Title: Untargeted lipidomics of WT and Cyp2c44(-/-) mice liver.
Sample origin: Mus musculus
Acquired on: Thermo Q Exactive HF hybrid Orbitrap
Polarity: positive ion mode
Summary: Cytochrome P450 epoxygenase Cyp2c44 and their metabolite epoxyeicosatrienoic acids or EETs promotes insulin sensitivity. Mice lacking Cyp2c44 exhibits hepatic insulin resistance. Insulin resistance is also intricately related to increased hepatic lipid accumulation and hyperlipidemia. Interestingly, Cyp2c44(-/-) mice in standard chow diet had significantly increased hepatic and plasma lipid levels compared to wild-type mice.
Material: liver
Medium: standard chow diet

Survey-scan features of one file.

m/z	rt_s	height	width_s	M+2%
622.505	425	3.6e6	6	-
573.452	425	3.6e6	6	-
830.518	425	3.3e6	5	-
482.324	425	3.2e6	4	-
526.483	425	3.1e6	23	-
412.793	425	3.0e6	4	-
804.577	425	2.9e6	8	-
896.566	425	2.8e6	8	-
812.509	425	2.7e6	5	-
620.454	425	2.7e6	5	-
589.446	425	2.4e6	11	-
806.532	425	2.3e6	3	-
496.339	425	2.2e6	8	-
876.535	425	2.1e6	7	-
437.399	425	2.0e6	5	-
688.461	425	2.0e6	5	-
612.521	425	2.0e6	11	-
584.525	425	2.0e6	12	-
608.488	425	1.9e6	13	-
528.461	425	1.8e6	8	-
407.388	425	1.8e6	12	-
888.523	425	1.7e6	7	-
285.221	425	1.7e6	8	-
463.379	425	1.6e6	5	-
820.511	425	1.6e6	5	-
676.457	425	1.6e6	4	-
770.498	425	1.6e6	4	-
640.552	425	1.5e6	19	-
714.532	425	1.5e6	7	-
397.184	425	1.4e6	17	-
530.477	425	1.4e6	8	-
928.555	425	1.4e6	7	-
427.342	425	1.4e6	6	-
457.353	425	1.3e6	4	-
802.501	425	1.3e6	6	-
818.497	425	1.3e6	7	-
390.212	425	1.2e6	12	-
467.446	425	1.2e6	10	-
656.546	425	1.2e6	12	-
418.243	425	1.2e6	20	-
661.430	425	1.1e6	12	-
434.238	425	1.1e6	12	-
364.197	425	1.0e6	12	-
292.176	425	1.0e6	16	-
742.503	425	9.9e5	4	-
822.566	426	9.1e6	5	-
404.778	426	8.9e6	4	-
852.541	426	8.1e6	5	-
413.326	426	7.4e6	5	-
466.335	426	4.3e6	3	-
818.589	426	3.6e6	8	-
866.591	426	3.6e6	8	-
351.289	426	3.3e6	3	-
784.546	426	3.2e6	15	-
467.335	426	2.8e6	5	-
566.514	426	2.6e6	6	-
614.536	426	2.4e6	11	-
542.478	426	2.2e6	12	-
636.449	426	2.1e6	12	-
626.537	426	1.9e6	17	-
521.456	426	1.8e6	9	-
884.605	426	1.7e6	6	-
686.556	426	1.6e6	6	-
468.440	426	1.5e6	5	-
455.373	426	1.5e6	17	-
600.520	426	1.5e6	8	-
509.456	426	1.4e6	4	-
756.482	426	1.4e6	7	-
562.432	426	1.4e6	3	-
631.419	426	1.3e6	5	-
628.550	426	1.1e6	10	-
614.501	426	1.1e6	7	-
629.442	426	1.1e6	21	-
437.325	426	1.1e6	16	-
532.385	426	1.0e6	4	-
642.531	426	1.0e6	12	-
626.500	426	9.9e5	9	-
399.199	426	9.9e5	22	-
712.610	426	9.6e5	10	-
516.389	426	9.6e5	8	-
702.473	426	9.6e5	5	-
339.142	426	9.6e5	22	-
237.083	426	9.5e5	37	-
435.308	427	6.1e6	5	-
413.266	427	6.1e6	3	-
756.520	427	3.6e6	9	-
400.342	427	3.4e6	4	-
480.314	427	3.3e6	3	-
640.516	427	2.9e6	7	-
670.453	427	1.8e6	12	-
670.563	427	1.7e6	12	-
453.318	427	1.7e6	5	-
664.456	427	1.5e6	5	-
812.583	427	1.3e6	9	-
645.471	427	1.2e6	3	-
684.542	427	1.1e6	13	-
672.469	427	1.1e6	9	-
451.282	427	1.1e6	6	-
395.277	427	1.0e6	5	-
538.483	427	1.0e6	12	-
758.535	428	4.3e6	4	-
456.441	428	3.2e6	4	-
596.525	428	3.2e6	12	-
770.535	428	3.0e6	14	-
462.380	428	2.5e6	7	-
523.472	428	1.7e6	18	-
439.415	428	1.7e6	3	-
461.396	428	1.4e6	3	-
408.223	428	1.3e6	12	-
652.553	428	9.8e5	17	-
283.206	428	8.2e6	4	-
539.446	428	3.9e6	4	-
680.511	428	2.1e6	3	-
290.160	428	2.1e6	64	-
348.202	428	1.9e6	14	-
670.490	428	1.2e6	15	-
654.567	428	1.2e6	41	-
406.244	428	1.1e6	13	-
636.557	428	1.0e6	23	-
456.368	429	8.3e6	6	-
668.511	429	2.1e6	4	-
336.202	429	2.1e6	57	-
536.371	429	2.1e6	12	-
439.342	429	1.8e6	9	-
398.342	430	3.6e6	5	-
794.535	430	2.5e6	5	-
648.485	430	1.5e6	5	-
596.453	430	9.5e5	6	-
353.157	431	1.5e6	22	-
341.157	431	1.5e6	20	-
411.199	431	1.2e6	6	-
295.115	431	1.0e6	8	-
368.425	432	9.2e6	6	-
702.215	432	4.1e6	4	50
371.316	432	3.3e6	4	-
367.336	432	2.8e6	4	-
388.342	432	2.6e6	4	-
570.510	432	2.1e6	20	-
575.465	432	1.9e6	6	-
217.018	432	1.7e6	5	-
461.324	432	1.6e6	9	-
561.451	432	1.5e6	6	-
531.438	432	1.2e6	4	-
455.225	432	1.1e6	18	-
540.498	433	9.6e6	11	-
739.608	433	8.6e6	4	-
376.342	433	6.6e6	4	-
755.562	433	5.6e6	3	-
397.272	433	4.2e6	4	-
545.454	433	4.2e6	4	-
359.316	433	4.0e6	4	-
942.644	433	2.0e6	5	-
627.425	433	1.9e6	5	-
563.468	433	9.6e5	4	-
478.178	434	5.1e6	3	-
756.560	434	4.4e6	3	-
401.342	434	2.5e6	4	-
666.531	434	2.2e6	15	-
626.464	434	1.8e6	14	-
627.464	434	1.5e6	6	-
682.527	434	1.2e6	14	-
671.491	434	1.0e6	11	-
415.354	435	6.1e6	4	-
479.373	435	4.9e6	3	-
622.505	435	3.3e6	5	-
566.419	435	2.6e6	4	-
564.463	436	6.9e6	4	-
547.435	436	5.1e6	4	9
431.313	436	4.2e6	4	-
610.542	436	2.6e6	18	-
409.331	436	1.5e6	7	-
592.494	436	1.4e6	5	-
427.282	436	1.1e6	5	-
536.407	436	1.0e6	4	-
447.287	436	9.7e5	4	-
363.302	437	5.2e6	7	-
477.466	437	3.1e6	5	-
495.477	437	2.8e6	4	-
380.329	437	2.3e6	8	-
424.342	437	1.7e6	4	-
440.373	437	1.1e6	13	-
432.384	437	1.0e6	5	-
538.144	437	6.9e6	9	30
440.446	437	3.1e6	5	-
526.410	437	2.4e6	5	-
816.539	437	1.8e6	6	-
423.419	437	1.3e6	4	-
260.149	437	1.0e6	51	-
396.311	438	3.3e6	4	-
844.547	438	2.0e6	6	-
288.180	438	1.2e6	46	-
834.530	439	4.9e6	6	-
942.546	439	4.7e6	5	-
900.596	439	4.1e6	5	-
864.576	439	4.1e6	7	-
850.526	439	3.7e6	5	-
925.522	439	3.1e6	5	-
522.487	439	2.0e6	5	-
626.573	439	1.7e6	5	-
654.531	439	1.4e6	9	-
